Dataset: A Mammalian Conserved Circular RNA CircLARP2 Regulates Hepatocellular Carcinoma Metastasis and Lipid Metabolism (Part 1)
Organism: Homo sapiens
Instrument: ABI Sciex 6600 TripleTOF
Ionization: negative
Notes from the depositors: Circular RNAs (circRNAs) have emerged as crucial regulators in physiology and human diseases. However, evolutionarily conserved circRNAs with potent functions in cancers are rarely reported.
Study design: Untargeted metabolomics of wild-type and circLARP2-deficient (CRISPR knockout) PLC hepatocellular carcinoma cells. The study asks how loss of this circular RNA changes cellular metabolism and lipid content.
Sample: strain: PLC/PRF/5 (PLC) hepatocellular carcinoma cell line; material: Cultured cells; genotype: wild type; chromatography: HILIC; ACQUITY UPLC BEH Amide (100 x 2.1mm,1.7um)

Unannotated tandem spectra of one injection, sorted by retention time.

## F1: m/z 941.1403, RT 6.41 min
# m/z | height
214.0475 | 23
451.0858 | 71
467.0565 | 14
688.1213 | 61
689.1205 | 3
704.1069 | 7
941.1343 | 100

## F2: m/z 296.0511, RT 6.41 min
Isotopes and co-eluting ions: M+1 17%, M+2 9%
# m/z | height
78.9578 | 94
108.0532 | 4
115.0015 | 4
140.0104 | 100
141.0197 | 10
152.9958 | 26
153.9968 | 8
171.0039 | 4
214.0516 | 37

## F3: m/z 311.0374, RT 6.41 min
# m/z | height
74.0062 | 100
78.9578 | 20
86.0251 | 41
114.0587 | 99
128.0312 | 20
140.0070 | 41
140.0187 | 20
151.9842 | 20
192.0372 | 31
214.0454 | 31

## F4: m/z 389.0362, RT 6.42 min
# m/z | height
59.0127 | 6
78.9553 | 6
88.0372 | 32
98.0234 | 6
140.0070 | 19
151.9964 | 19
211.0382 | 19
214.0495 | 100
215.1487 | 19
301.1566 | 19

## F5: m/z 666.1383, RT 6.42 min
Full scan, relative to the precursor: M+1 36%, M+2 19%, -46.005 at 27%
# m/z | height
140.0120 | 4
214.0475 | 39
337.0538 | 4
344.0211 | 4
406.8870 | 4
408.1606 | 21
451.0798 | 100
451.1245 | 12
588.1162 | 8
666.1433 | 8

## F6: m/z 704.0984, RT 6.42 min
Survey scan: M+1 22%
# m/z | height
214.0495 | 96
352.0318 | 3
451.0798 | 100
467.0475 | 3
489.0276 | 3
666.0635 | 3
704.0994 | 3

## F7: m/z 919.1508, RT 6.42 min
# m/z | height
214.0536 | 14
451.0887 | 23
452.0741 | 2
643.0354 | 4
666.1324 | 8
682.1190 | 8
704.0845 | 12
858.0764 | 6
858.1093 | 4
919.1420 | 100

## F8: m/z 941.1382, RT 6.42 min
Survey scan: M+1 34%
# m/z | height
214.0434 | 18
451.0887 | 69
452.0831 | 2
467.0565 | 8
688.1249 | 47
689.1242 | 2
704.0734 | 4
704.0920 | 3
919.1377 | 3
941.1299 | 100

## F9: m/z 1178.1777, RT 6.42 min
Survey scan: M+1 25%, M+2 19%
# m/z | height
214.0413 | 5
214.0577 | 2
451.0887 | 16
467.0505 | 4
688.0955 | 7
688.1249 | 7
704.0771 | 2
925.1541 | 22
941.1084 | 9
1178.1772 | 100

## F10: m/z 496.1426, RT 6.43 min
# m/z | height
93.0453 | 5
140.0121 | 7
143.0428 | 18
154.0632 | 100
157.0600 | 18
187.0695 | 7
214.0518 | 43
215.0562 | 7
259.1014 | 7
408.1638 | 9

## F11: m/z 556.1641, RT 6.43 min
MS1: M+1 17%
# m/z | height
214.0456 | 100

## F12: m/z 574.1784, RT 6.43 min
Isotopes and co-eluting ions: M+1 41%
# m/z | height
140.0155 | 3
214.0477 | 100

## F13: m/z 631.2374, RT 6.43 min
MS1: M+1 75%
# m/z | height
140.0188 | 4
146.0464 | 4
214.0477 | 100
247.0360 | 4
296.0578 | 4
416.2371 | 7
451.0862 | 11
553.1718 | 7
587.1868 | 7
587.2141 | 7

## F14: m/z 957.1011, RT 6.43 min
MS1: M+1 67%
# m/z | height
214.0477 | 89
451.0802 | 100
452.0835 | 13
467.0570 | 51
484.0287 | 25
631.2430 | 25
704.0777 | 38
704.0889 | 51
720.1108 | 25
957.1043 | 83

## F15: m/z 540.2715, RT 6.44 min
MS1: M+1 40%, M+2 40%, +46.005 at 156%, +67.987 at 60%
# m/z | height
96.0057 | 26
119.0264 | 18
137.0354 | 18
170.0883 | 18
179.0434 | 100
212.1073 | 87
214.0538 | 26
295.1398 | 96
299.0877 | 26
302.9493 | 18

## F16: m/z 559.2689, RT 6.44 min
# m/z | height
140.0121 | 17
153.0620 | 33
179.0359 | 17
214.0456 | 100
215.0541 | 33
216.0526 | 33
515.2289 | 33
515.2480 | 33
540.2731 | 33
540.2927 | 33

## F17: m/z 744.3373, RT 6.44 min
# m/z | height
214.0353 | 20
214.0497 | 100
215.0500 | 20
451.0832 | 40
451.1011 | 40
506.0494 | 40
507.0487 | 60
507.2386 | 40
508.0491 | 40
714.3420 | 60

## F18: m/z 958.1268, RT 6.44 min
# m/z | height
214.0477 | 10
451.0802 | 15
484.0226 | 10
484.0596 | 10
721.0613 | 25
721.0839 | 15
743.0963 | 10
744.3609 | 15
744.3839 | 10
958.1174 | 100

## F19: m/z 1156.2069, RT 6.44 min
# m/z | height
134.8776 | 100
721.0764 | 100
903.1443 | 100
903.1907 | 100
919.1641 | 100
941.1135 | 100
941.4368 | 100
958.0696 | 100
958.1261 | 100
1036.0010 | 100

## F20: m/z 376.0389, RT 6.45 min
# m/z | height
64.9493 | 25
78.9604 | 25
133.0642 | 25
140.0155 | 75
214.0456 | 100

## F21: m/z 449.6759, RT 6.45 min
# m/z | height
130.0585 | 33
140.0122 | 67
154.0545 | 33
213.0128 | 33
213.0251 | 67
214.0477 | 100
288.0664 | 33
306.0584 | 33
318.1044 | 33
349.0961 | 67

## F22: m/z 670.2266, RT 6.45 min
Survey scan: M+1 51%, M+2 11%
# m/z | height
212.1032 | 6
214.0477 | 8
260.0930 | 6
313.1467 | 6
395.1427 | 6
415.1915 | 20
433.1970 | 100
487.1778 | 8
517.1859 | 6
549.9774 | 6

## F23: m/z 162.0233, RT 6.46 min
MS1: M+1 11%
# m/z | height
73.0268 | 100
99.0081 | 50

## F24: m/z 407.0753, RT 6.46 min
# m/z | height
59.0116 | 7
78.9579 | 14
99.0501 | 7
100.0370 | 7
140.0138 | 27
152.9890 | 14
154.0650 | 100
157.0618 | 20
187.0733 | 27
214.0497 | 86

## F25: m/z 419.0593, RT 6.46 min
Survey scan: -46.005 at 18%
# m/z | height
59.0138 | 12
78.9554 | 12
140.0105 | 24
152.9890 | 12
154.0615 | 49
171.0059 | 12
182.0188 | 61
197.0901 | 12
214.0456 | 100
272.0752 | 12

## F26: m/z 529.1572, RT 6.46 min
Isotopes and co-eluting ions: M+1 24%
# m/z | height
169.0143 | 33
179.0491 | 33
182.0188 | 33
205.0516 | 100
247.0714 | 67
307.0770 | 67
349.0882 | 67
349.1118 | 67
409.1068 | 67
469.1334 | 67

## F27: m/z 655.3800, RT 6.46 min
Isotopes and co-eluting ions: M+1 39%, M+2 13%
# m/z | height
111.0180 | 5
134.0467 | 4
287.0013 | 4
305.0170 | 5
328.0424 | 5
522.0320 | 4
611.3500 | 100
612.3614 | 6
634.0776 | 7
655.3805 | 20

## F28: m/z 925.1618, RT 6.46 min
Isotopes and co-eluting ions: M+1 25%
# m/z | height
451.0922 | 51
611.3152 | 20
611.3395 | 100
634.0776 | 31
655.3625 | 31
655.3876 | 41
656.0245 | 20
656.0533 | 51
688.1035 | 31
688.1330 | 20

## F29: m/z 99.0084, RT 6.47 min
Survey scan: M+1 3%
# m/z | height
59.0106 | 100
59.8283 | 100

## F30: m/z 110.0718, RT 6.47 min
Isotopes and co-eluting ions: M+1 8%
# m/z | height
80.0378 | 100

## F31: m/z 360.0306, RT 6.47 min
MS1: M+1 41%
# m/z | height
64.9516 | 75
74.0027 | 25
96.0112 | 50
127.0507 | 25
128.0329 | 25
184.0110 | 50
187.0715 | 100
230.9848 | 50
272.0892 | 50
273.0867 | 75

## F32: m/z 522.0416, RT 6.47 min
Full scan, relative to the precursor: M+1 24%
# m/z | height
78.9579 | 100
134.0435 | 100
143.0395 | 50
157.0636 | 100
192.9927 | 100
214.0477 | 100
379.1660 | 100
407.9936 | 100
409.1155 | 100
409.1780 | 100

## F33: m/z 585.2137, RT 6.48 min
# m/z | height
134.0451 | 10
154.0616 | 20
187.0734 | 20
192.9849 | 10
214.0416 | 10
310.0959 | 10
378.1571 | 10
378.1762 | 10
408.1611 | 100
430.1376 | 20

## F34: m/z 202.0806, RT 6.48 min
# m/z | height
42.0007 | 67
59.0149 | 67
68.0521 | 67
73.0412 | 100
74.0232 | 100
109.0415 | 33
116.0710 | 33
128.0361 | 33
140.0837 | 67
145.0615 | 33

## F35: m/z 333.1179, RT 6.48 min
# m/z | height
78.9579 | 74
134.0451 | 17
152.9908 | 12
153.0047 | 12
154.0633 | 70
155.0503 | 12
155.0608 | 21
156.0667 | 21
171.0022 | 100
213.0129 | 12

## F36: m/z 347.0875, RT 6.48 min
# m/z | height
78.9629 | 9
93.0454 | 14
98.0611 | 5
109.0386 | 5
110.0695 | 5
111.0165 | 5
154.0616 | 100
155.0608 | 9
156.0685 | 9
171.0059 | 14

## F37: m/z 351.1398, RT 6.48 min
# m/z | height
93.0467 | 6
154.0616 | 100
155.0608 | 6

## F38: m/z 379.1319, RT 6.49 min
# m/z | height
59.0138 | 30
73.0376 | 10
89.0210 | 10
136.0552 | 10
140.0754 | 10
154.0581 | 100
158.0867 | 10
176.0385 | 20
184.0701 | 20
202.0826 | 50

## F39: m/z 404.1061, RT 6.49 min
# m/z | height
61.9875 | 100
87.0513 | 4
100.0385 | 8
144.0698 | 12
144.0816 | 16
145.0649 | 8
183.0782 | 8
330.1225 | 8
330.1429 | 12
360.1538 | 12

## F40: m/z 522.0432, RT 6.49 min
# m/z | height
96.9677 | 67
100.0413 | 67
134.0418 | 67
144.0782 | 67
174.9812 | 67
210.9977 | 67
328.0502 | 67
346.0652 | 100
442.0684 | 67
522.0386 | 100

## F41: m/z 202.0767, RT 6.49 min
# m/z | height
59.0149 | 33
73.0448 | 100
74.0280 | 33
98.0597 | 67
99.0543 | 33
127.0554 | 33
145.0649 | 33
160.0662 | 33

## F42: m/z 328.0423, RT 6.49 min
# m/z | height
75.0105 | 9
93.0413 | 9
134.0451 | 100
154.0633 | 47

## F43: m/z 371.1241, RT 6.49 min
# m/z | height
78.9579 | 5
93.0467 | 9
114.0528 | 4
137.0354 | 6
154.0633 | 100
168.0421 | 4
176.0423 | 4
371.1240 | 4

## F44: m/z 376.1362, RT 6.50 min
# m/z | height
59.0106 | 17
96.0071 | 35
101.0289 | 17
119.0234 | 17
127.0459 | 17
155.0450 | 100
176.0423 | 52
179.0378 | 52
195.0557 | 35
238.0816 | 35

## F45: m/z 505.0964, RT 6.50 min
# m/z | height
134.0451 | 100
153.0656 | 15
154.0511 | 15
155.0485 | 15
238.0859 | 15
328.0527 | 61
431.1407 | 15
445.1759 | 15
505.0955 | 15

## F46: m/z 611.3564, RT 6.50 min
# m/z | height
78.9554 | 50
298.1506 | 50
345.1170 | 50
346.0443 | 100
346.0574 | 50
359.1599 | 50
483.2626 | 50
542.0646 | 50
542.2806 | 50
542.3002 | 50

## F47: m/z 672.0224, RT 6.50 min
# m/z | height
111.0121 | 12
134.0483 | 37
305.0122 | 25
462.0510 | 25
552.1249 | 25
611.3328 | 25
612.3477 | 25
655.9996 | 25
656.0679 | 100
656.4099 | 25

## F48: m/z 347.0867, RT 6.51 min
# m/z | height
59.0160 | 3
67.0301 | 3
78.9554 | 3
93.0481 | 9
96.9663 | 3
104.0324 | 3
110.0754 | 6
137.0404 | 9
154.0633 | 100
155.0643 | 6

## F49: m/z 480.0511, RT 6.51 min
# m/z | height
113.0257 | 67
154.0563 | 67
173.9604 | 67
193.0298 | 33
302.9690 | 33
303.0057 | 100
391.1587 | 33

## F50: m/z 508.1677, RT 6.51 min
# m/z | height
135.0540 | 25
154.0581 | 100
331.1036 | 75
346.0574 | 75
353.0876 | 25
364.0603 | 25
388.0662 | 25
397.9409 | 25

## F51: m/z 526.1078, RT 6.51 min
# m/z | height
78.9566 | 12
96.9677 | 12
111.0180 | 12
134.0500 | 12
154.0616 | 24
164.0300 | 12
171.0059 | 12
300.0461 | 24
323.0229 | 12
526.1078 | 100

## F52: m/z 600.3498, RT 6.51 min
# m/z | height
170.9986 | 5
214.0477 | 5
408.1611 | 5
525.2766 | 5
525.2991 | 5
526.1078 | 5
526.2786 | 5
556.3227 | 100
557.3107 | 5
569.2997 | 10

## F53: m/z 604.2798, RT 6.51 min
# m/z | height
320.1377 | 34
408.1583 | 17
444.9892 | 17
520.2103 | 17
556.2896 | 17
556.3028 | 34
556.3359 | 34
600.2624 | 17
600.3312 | 50
604.2728 | 100

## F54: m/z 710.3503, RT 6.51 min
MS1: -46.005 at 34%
# m/z | height
556.3160 | 100
600.3278 | 100
604.2867 | 100

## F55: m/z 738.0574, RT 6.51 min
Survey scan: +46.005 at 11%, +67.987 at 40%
# m/z | height
305.0147 | 18
556.3028 | 18
634.9874 | 18
635.0157 | 18
656.0463 | 88
656.0715 | 100
677.9719 | 18
678.0157 | 70
710.3370 | 18
710.4231 | 18

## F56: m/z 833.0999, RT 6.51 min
# m/z | height
656.0499 | 57
678.0194 | 14
678.0341 | 28
773.1449 | 14
833.1086 | 100

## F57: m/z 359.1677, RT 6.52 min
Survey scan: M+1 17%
# m/z | height
93.0467 | 6
131.0829 | 10
137.0338 | 7
154.0598 | 100
173.1015 | 16
201.1368 | 20
243.1447 | 6
272.0984 | 23
287.1394 | 15
329.1581 | 10

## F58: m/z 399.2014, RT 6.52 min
# m/z | height
114.0603 | 100
131.0797 | 100
134.0646 | 50
144.1136 | 50
154.0633 | 100
173.0959 | 50
201.1368 | 50
207.0929 | 50
212.1074 | 50
243.1557 | 50

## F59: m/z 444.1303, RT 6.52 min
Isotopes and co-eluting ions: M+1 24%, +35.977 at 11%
# m/z | height
61.9908 | 28
87.0080 | 57
129.0142 | 14
154.0633 | 100
169.0089 | 28
170.0920 | 14
176.0385 | 14
207.0909 | 14
264.0511 | 28
267.0690 | 28

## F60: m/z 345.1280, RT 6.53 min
# m/z | height
64.9516 | 20
128.0695 | 20
137.0370 | 20
141.0132 | 20
145.1004 | 100
154.0598 | 80
158.1255 | 100
171.0022 | 20
202.1145 | 20
229.1689 | 20

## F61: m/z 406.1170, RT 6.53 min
# m/z | height
59.0117 | 25
61.9875 | 100
145.1038 | 25
154.0668 | 100
214.0436 | 25

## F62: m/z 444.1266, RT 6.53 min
# m/z | height
61.9908 | 32
87.0054 | 63
116.0407 | 16
129.0174 | 16
129.0270 | 32
154.0615 | 100
264.0602 | 47
267.0759 | 47
359.1731 | 32
414.2244 | 32

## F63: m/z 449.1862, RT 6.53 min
# m/z | height
59.0127 | 20
87.0054 | 7
100.0371 | 20
101.0755 | 13
119.0295 | 7
128.0345 | 7
154.0580 | 13
210.0883 | 33
228.1023 | 57
449.1843 | 100

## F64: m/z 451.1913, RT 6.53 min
# m/z | height
145.1038 | 25
154.0615 | 42
176.0478 | 17
210.0862 | 17
214.0539 | 17
228.0960 | 17
244.1273 | 100
266.1146 | 25
274.1349 | 25
274.1489 | 17

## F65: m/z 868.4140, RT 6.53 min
# m/z | height
111.0180 | 7
174.9849 | 7
375.0702 | 13
634.0742 | 20
635.0723 | 7
808.4523 | 7
868.4232 | 100

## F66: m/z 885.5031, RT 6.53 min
# m/z | height
705.9695 | 6
765.0784 | 6
765.9492 | 6
797.4510 | 11
841.3864 | 6
841.4679 | 23
842.4628 | 6
868.3735 | 11
868.4108 | 17
885.5127 | 100

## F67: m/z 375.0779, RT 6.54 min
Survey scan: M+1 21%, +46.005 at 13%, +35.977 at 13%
# m/z | height
128.0298 | 20
129.0430 | 20
154.0581 | 60
176.0460 | 100
375.0758 | 20

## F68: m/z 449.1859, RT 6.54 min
# m/z | height
89.0210 | 8
89.0276 | 5
100.0371 | 10
101.0261 | 5
101.0727 | 8
119.0356 | 10
184.1121 | 8
192.0725 | 8
210.0823 | 13
228.0961 | 100

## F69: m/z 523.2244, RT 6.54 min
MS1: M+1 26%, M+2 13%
# m/z | height
139.0529 | 28
210.0843 | 28
214.0786 | 100
228.0918 | 28
228.1109 | 28
258.1186 | 28
435.1736 | 84
449.1904 | 28
479.2031 | 88
523.2305 | 56

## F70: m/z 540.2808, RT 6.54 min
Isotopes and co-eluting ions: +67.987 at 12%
# m/z | height
78.9554 | 5
186.0888 | 5
214.0786 | 10
257.1285 | 5
294.0572 | 5
375.0622 | 5
426.0037 | 5
435.1707 | 10
522.2507 | 5
540.2800 | 100

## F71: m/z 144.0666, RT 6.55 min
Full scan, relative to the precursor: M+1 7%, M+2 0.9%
# m/z | height
99.9275 | 100

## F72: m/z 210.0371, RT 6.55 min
# m/z | height
85.0272 | 100
100.9273 | 100
120.0034 | 100

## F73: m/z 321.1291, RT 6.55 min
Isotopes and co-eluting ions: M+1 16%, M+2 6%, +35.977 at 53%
# m/z | height
55.0156 | 11
59.0138 | 100
89.0290 | 34
100.0385 | 56
101.0219 | 23
111.0225 | 23
119.0372 | 23
154.0633 | 11
162.0260 | 23

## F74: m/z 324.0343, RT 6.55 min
# m/z | height
64.9573 | 40
70.0275 | 80
70.0358 | 20
78.9592 | 20
87.0094 | 20
116.0377 | 40
140.0122 | 60
143.0445 | 100
148.0092 | 80
154.0651 | 40

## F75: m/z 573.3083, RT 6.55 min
# m/z | height
148.0486 | 7
241.1725 | 7
499.2923 | 4
543.2923 | 93
544.2949 | 7
555.2892 | 4
573.3033 | 100

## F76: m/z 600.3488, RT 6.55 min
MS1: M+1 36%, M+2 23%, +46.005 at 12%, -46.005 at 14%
# m/z | height
241.1616 | 13
314.1996 | 7
518.0654 | 13
525.2639 | 13
543.2890 | 57
544.3080 | 13
556.3228 | 100
573.3134 | 59
574.3030 | 13
600.3417 | 100

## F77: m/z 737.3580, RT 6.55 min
# m/z | height
314.1871 | 7
384.1925 | 7
461.9967 | 7
543.2759 | 14
543.2890 | 14
556.2864 | 7
556.3195 | 21
573.0880 | 7
600.3383 | 21
737.3547 | 100

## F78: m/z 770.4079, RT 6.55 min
# m/z | height
116.9705 | 5
551.0657 | 5
600.3589 | 5
650.1072 | 5
710.0713 | 5
737.3166 | 9
737.3395 | 14
737.3624 | 5
740.3989 | 9
770.4048 | 100

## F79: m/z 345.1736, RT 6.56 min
# m/z | height
74.0256 | 33
78.9604 | 33
115.0514 | 33
134.0321 | 33
145.0971 | 100
154.0616 | 33
215.1449 | 33
216.1333 | 33
226.0063 | 33
229.1605 | 33

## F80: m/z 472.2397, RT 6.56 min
# m/z | height
114.0528 | 39
115.0499 | 39
145.0615 | 100
238.0860 | 26
242.1555 | 39
313.1544 | 26
354.2107 | 26
398.2018 | 39
428.2194 | 65
442.2222 | 26

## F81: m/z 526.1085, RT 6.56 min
# m/z | height
111.0195 | 50
115.0062 | 50
115.0529 | 50
145.0531 | 50
176.0404 | 100
323.0229 | 100
428.2078 | 100
433.2265 | 100
472.2034 | 100
483.0959 | 100

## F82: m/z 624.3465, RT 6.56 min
# m/z | height
213.1093 | 33
370.1096 | 33
387.0981 | 67
433.2265 | 33
526.0886 | 33
526.1015 | 33
563.2978 | 33
571.7197 | 33
580.3260 | 100
580.3463 | 67

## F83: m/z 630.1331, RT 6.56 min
# m/z | height
169.0236 | 72
170.0371 | 43
399.1529 | 29
399.1922 | 29
431.1175 | 29
431.1437 | 43
433.1475 | 100
465.1370 | 29
624.3148 | 43
624.3289 | 58

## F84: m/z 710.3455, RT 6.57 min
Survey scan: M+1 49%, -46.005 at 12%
# m/z | height
169.0291 | 2
170.0371 | 2
399.1529 | 2
399.1697 | 2
552.1448 | 4
624.3359 | 4
680.3193 | 4
680.3669 | 4
692.3234 | 6
710.3522 | 100

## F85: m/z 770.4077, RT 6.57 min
# m/z | height
154.0598 | 5
502.0528 | 5
650.1036 | 10
710.2997 | 10
710.3372 | 29
710.4046 | 10
710.4271 | 10
711.3787 | 10
740.4371 | 10
770.4009 | 100

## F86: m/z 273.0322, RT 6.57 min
# m/z | height
58.0239 | 20
61.9908 | 20
78.9567 | 20
87.0068 | 100
100.0765 | 40
102.0541 | 60
128.0409 | 80
129.0238 | 40
144.0681 | 40
170.0426 | 40

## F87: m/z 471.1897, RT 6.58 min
# m/z | height
109.9458 | 50
115.0514 | 50
126.0138 | 50
128.0361 | 100
145.0632 | 50
154.0616 | 100
172.1139 | 50
188.0510 | 50
194.0934 | 50
210.0313 | 100

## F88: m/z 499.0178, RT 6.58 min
# m/z | height
61.9864 | 6
78.9579 | 6
153.0673 | 6
154.0616 | 17
228.0961 | 12
439.2016 | 32
451.1969 | 17
469.2036 | 100
481.1953 | 12
481.2261 | 12

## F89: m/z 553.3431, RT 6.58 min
# m/z | height
111.0151 | 20
153.0725 | 20
184.1140 | 20
409.0531 | 20
439.1927 | 40
439.2075 | 20
469.1976 | 60
499.2106 | 40
508.2806 | 40
553.3407 | 100

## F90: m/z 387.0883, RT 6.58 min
# m/z | height
74.0232 | 20
87.0014 | 20
113.0391 | 20
113.0645 | 20
128.0392 | 40
134.0613 | 20
145.0546 | 20
154.0614 | 100
210.0291 | 60
210.0434 | 100

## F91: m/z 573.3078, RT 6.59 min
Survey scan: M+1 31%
# m/z | height
87.0106 | 5
148.0399 | 5
154.0597 | 5
241.1636 | 10
499.2981 | 5
543.3016 | 100
544.3043 | 8
555.2855 | 8
555.3120 | 5
573.3028 | 90

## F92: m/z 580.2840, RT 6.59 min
# m/z | height
148.0450 | 6
154.0667 | 6
193.0668 | 6
210.1024 | 17
225.0923 | 6
241.1592 | 11
543.2885 | 44
544.2846 | 11
573.3062 | 100
574.2991 | 11

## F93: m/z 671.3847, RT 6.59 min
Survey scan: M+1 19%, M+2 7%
# m/z | height
111.0224 | 8
154.0562 | 8
287.0131 | 8
331.1060 | 8
500.0205 | 8
573.2960 | 8
573.3129 | 8
627.3619 | 71
627.3901 | 17
671.3763 | 100

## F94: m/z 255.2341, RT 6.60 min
# m/z | height
59.0116 | 9
74.0244 | 6
84.0492 | 6
100.0764 | 12
102.0540 | 100
126.0011 | 6
128.0392 | 57

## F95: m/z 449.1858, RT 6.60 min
# m/z | height
59.0127 | 25
119.0355 | 25
146.0446 | 25
160.0697 | 25
176.0384 | 25
210.0862 | 50
211.0751 | 25
228.1001 | 50
367.0637 | 50
449.1870 | 100

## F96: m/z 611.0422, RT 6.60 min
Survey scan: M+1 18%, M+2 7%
# m/z | height
78.9653 | 7
111.0120 | 20
154.0597 | 7
287.0131 | 20
305.0169 | 72
323.0176 | 14
384.9720 | 14
449.1781 | 14
499.0061 | 20
611.0372 | 100

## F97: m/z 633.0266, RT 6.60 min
# m/z | height
111.0165 | 15
305.0071 | 30
326.9896 | 15
406.9637 | 30
406.9779 | 15
409.0499 | 15
439.0186 | 30
521.0115 | 30
611.3672 | 30
633.0340 | 100

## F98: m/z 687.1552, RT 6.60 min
# m/z | height
143.0495 | 36
169.0198 | 54
170.0333 | 36
399.1581 | 36
399.1806 | 36
431.1288 | 36
433.1501 | 89
609.1838 | 54
633.0128 | 54
687.1600 | 100

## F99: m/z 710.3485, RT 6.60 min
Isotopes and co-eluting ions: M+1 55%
# m/z | height
143.0478 | 1
169.0234 | 1
433.1618 | 3
489.2019 | 3
621.3090 | 3
674.3469 | 3
680.3333 | 4
680.3627 | 4
692.3375 | 3
710.3515 | 100

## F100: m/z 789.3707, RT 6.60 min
# m/z | height
680.3480 | 7
710.3365 | 36
710.3777 | 17
710.4039 | 10
710.4227 | 7
711.3480 | 10
745.3616 | 7
759.3134 | 7
771.3131 | 7
789.3765 | 100
